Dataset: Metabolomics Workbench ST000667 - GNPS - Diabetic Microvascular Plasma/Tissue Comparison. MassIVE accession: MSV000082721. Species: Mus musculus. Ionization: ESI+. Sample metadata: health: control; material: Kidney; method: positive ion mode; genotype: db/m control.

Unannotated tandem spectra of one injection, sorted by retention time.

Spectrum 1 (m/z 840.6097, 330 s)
large, > 20 %: m/z 782.560
small, ≤ 20 %: m/z 184.074 387.287 781.552 339.293 823.536 623.492 651.523 781.582 805.541 365.304 563.497 337.270 657.468

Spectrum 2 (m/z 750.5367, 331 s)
large, > 20 %: m/z 750.536 692.522 184.073
small, ≤ 20 %: m/z 692.577 528.488 691.433 691.488 689.993 609.468 125.006 86.098

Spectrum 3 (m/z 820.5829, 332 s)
large, > 20 %: m/z 820.575
small, ≤ 20 %: m/z 762.536 184.074 802.547 625.525

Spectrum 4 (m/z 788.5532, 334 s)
large, > 20 %: m/z 788.555 730.536 184.074
small, ≤ 20 %: m/z 599.499 647.489 771.520 603.522 646.489

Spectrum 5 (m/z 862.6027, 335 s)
large, > 20 %: m/z 804.549
small, ≤ 20 %: m/z 862.601 184.074

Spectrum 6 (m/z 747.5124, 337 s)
large, > 20 %: m/z 575.504 689.550 184.074 747.509
small, ≤ 20 %: m/z 606.510 606.474 687.499 185.079

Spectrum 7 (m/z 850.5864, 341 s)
large, > 20 %: m/z 850.579
small, ≤ 20 %: m/z 792.550 184.074 832.584 804.552

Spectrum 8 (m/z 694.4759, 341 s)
large, > 20 %: m/z 694.479 359.256 336.231 579.540
small, ≤ 20 %: m/z 553.460 579.511 482.263 173.137 251.230 184.075 135.116 109.103 107.082 159.123 553.480 119.087

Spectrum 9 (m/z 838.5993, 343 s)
large, > 20 %: m/z 780.553 697.507 184.074
small, ≤ 20 %: m/z 696.507 804.550 830.571 695.507 805.566

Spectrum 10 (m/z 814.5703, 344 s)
large, > 20 %: m/z 814.574 756.553 184.074
small, ≤ 20 %: m/z 780.552 781.553 673.506 631.467 755.460 625.519 629.529

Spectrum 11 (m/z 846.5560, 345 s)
large, > 20 %: m/z 184.074 788.555 586.527
small, ≤ 20 %: m/z 198.091 786.573 623.513 843.860 787.526 585.530 838.857 604.294

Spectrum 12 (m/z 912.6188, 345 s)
large, > 20 %: m/z 854.566
small, ≤ 20 %: m/z 912.630 830.564 184.073 718.535 635.546 727.555 895.574 550.327 852.553

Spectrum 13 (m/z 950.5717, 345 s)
large, > 20 %: m/z 756.554 950.579
small, ≤ 20 %: m/z 184.075 852.557

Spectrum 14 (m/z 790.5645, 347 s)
large, > 20 %: m/z 790.568 781.552 782.554 184.072
small, ≤ 20 %: m/z 601.515 780.547 783.558 649.516 185.075 764.555 773.524 772.525

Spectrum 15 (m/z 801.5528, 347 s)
large, > 20 %: m/z 219.172 780.555 781.548 184.073 784.524 660.506
small, ≤ 20 %: m/z 616.530 682.446 444.213 203.141 614.534 601.522 792.541 525.317 756.564 626.523 204.040 703.571 742.439 503.313 652.435 600.518 524.309 790.565 798.958 566.359 185.074 742.465 742.484

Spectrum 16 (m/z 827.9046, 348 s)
large, > 20 %: m/z 184.073 806.571 807.575 769.559 768.456
small, ≤ 20 %: m/z 809.590 802.551 802.519 185.080 643.454 769.591 768.495 782.565 644.464 644.442 627.520 625.520 810.519 619.454 644.487 669.492 638.524 801.503 780.541 810.560 801.537 793.470 782.536 768.427 767.475 756.579 125.000 625.539 825.011 810.540 757.571

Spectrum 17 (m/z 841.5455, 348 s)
large, > 20 %: m/z 783.559 782.559
small, ≤ 20 %: m/z 184.072 625.513 386.278 824.550 841.544 185.076 624.505 385.272 186.078 802.521 806.532

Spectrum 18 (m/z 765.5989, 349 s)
large, > 20 %: m/z 184.074 185.077
small, ≤ 20 %: m/z 763.102 125.001 86.098

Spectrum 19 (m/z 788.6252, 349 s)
large, > 20 %: m/z 788.622 647.501 184.074 729.469
small, ≤ 20 %: m/z 780.549 605.472 361.276 728.573 786.084 770.610 730.549 603.515

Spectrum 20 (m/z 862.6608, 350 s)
large, > 20 %: m/z 844.610 520.508 682.559 264.269
small, ≤ 20 %: m/z 502.497 700.567 538.518 282.279 490.497 504.511 252.268 184.074

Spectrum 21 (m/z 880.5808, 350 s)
large, > 20 %: m/z 880.578 845.609 863.621 521.509 683.562
small, ≤ 20 %: m/z 520.508 184.073 264.269 701.575 539.522 503.499 265.272 682.553 502.494 538.515 862.608 844.601 700.562

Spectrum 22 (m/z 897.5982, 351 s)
large, > 20 %: m/z 703.571
small, ≤ 20 %: m/z 184.073 897.602

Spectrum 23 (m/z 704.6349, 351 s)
large, > 20 %: m/z 184.074 185.077
small, ≤ 20 %: m/z 686.566 702.312 125.001 86.099 184.963

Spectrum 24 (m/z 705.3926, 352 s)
large, > 20 %: m/z 184.074 185.077
small, ≤ 20 %: m/z 186.078 125.000 86.098 686.562

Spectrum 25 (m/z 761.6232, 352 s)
large, > 20 %: m/z 703.572 184.074
small, ≤ 20 %: m/z 761.624

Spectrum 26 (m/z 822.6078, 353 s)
large, > 20 %: m/z 764.557 822.599
small, ≤ 20 %: m/z 184.074

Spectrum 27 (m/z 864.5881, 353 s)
large, > 20 %: m/z 864.589 806.566 184.074
small, ≤ 20 %: m/z 846.615 522.514 521.510 684.565 520.506 264.269

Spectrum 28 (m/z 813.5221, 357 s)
large, > 20 %: m/z 754.481 672.504 628.536 630.494
small, ≤ 20 %: m/z 753.476 184.074 806.556 629.483 627.528 671.507 386.278 790.569 627.552 671.472 715.454 385.274 608.509 608.534 810.999 608.485 810.928 146.985

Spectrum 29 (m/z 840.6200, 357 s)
large, > 20 %: m/z 184.074 782.563 655.547
small, ≤ 20 %: m/z 699.521 653.539 654.541 481.465 698.519 499.474 806.556

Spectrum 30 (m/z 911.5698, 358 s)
large, > 20 %: m/z 911.572 651.531 717.558
small, ≤ 20 %: m/z 650.511 716.552 184.069 829.561 894.561 341.306 891.340 853.596 367.265 385.276 853.630

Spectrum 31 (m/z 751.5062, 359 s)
large, > 20 %: m/z 610.490 751.510
small, ≤ 20 %: m/z 579.523 609.492 633.211 184.073 692.491 578.529 582.497 673.243 577.520 385.284 380.229

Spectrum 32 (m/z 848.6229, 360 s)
large, > 20 %: m/z 790.572
small, ≤ 20 %: m/z 848.618 184.074

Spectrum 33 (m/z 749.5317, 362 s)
large, > 20 %: m/z 749.528 577.521 184.073 732.574
small, ≤ 20 %: m/z 386.284 387.273 185.073 608.525 476.300 732.528 166.062 125.002

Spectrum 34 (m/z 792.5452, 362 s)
large, > 20 %: m/z 184.073 734.557 185.077
small, ≤ 20 %: m/z 733.557 651.533 186.078 623.506 774.549 790.024 369.350 603.531

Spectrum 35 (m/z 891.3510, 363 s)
large, > 20 %: m/z 891.354
small, ≤ 20 %: m/z 833.580 832.568 792.325 870.395 674.261 184.073 833.614 752.302

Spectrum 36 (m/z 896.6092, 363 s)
large, > 20 %: m/z 896.611
small, ≤ 20 %: m/z 184.071 807.570 838.591 836.494 807.540 828.551

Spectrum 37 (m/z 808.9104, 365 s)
large, > 20 %: m/z 184.073 185.076 186.078
small, ≤ 20 %: m/z 805.975 125.000 86.098

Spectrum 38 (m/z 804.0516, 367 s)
large, > 20 %: m/z 184.073 778.577 783.568 779.561 649.514 782.563 800.557
small, ≤ 20 %: m/z 185.083 801.566 800.523 784.611 783.586 617.487 769.470 185.074

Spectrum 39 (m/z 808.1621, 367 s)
large, > 20 %: m/z 184.073 185.076
small, ≤ 20 %: m/z 125.000 804.973 86.098

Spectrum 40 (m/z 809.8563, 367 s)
large, > 20 %: m/z 184.073 185.076 186.078
small, ≤ 20 %: m/z 806.974 187.080 125.000
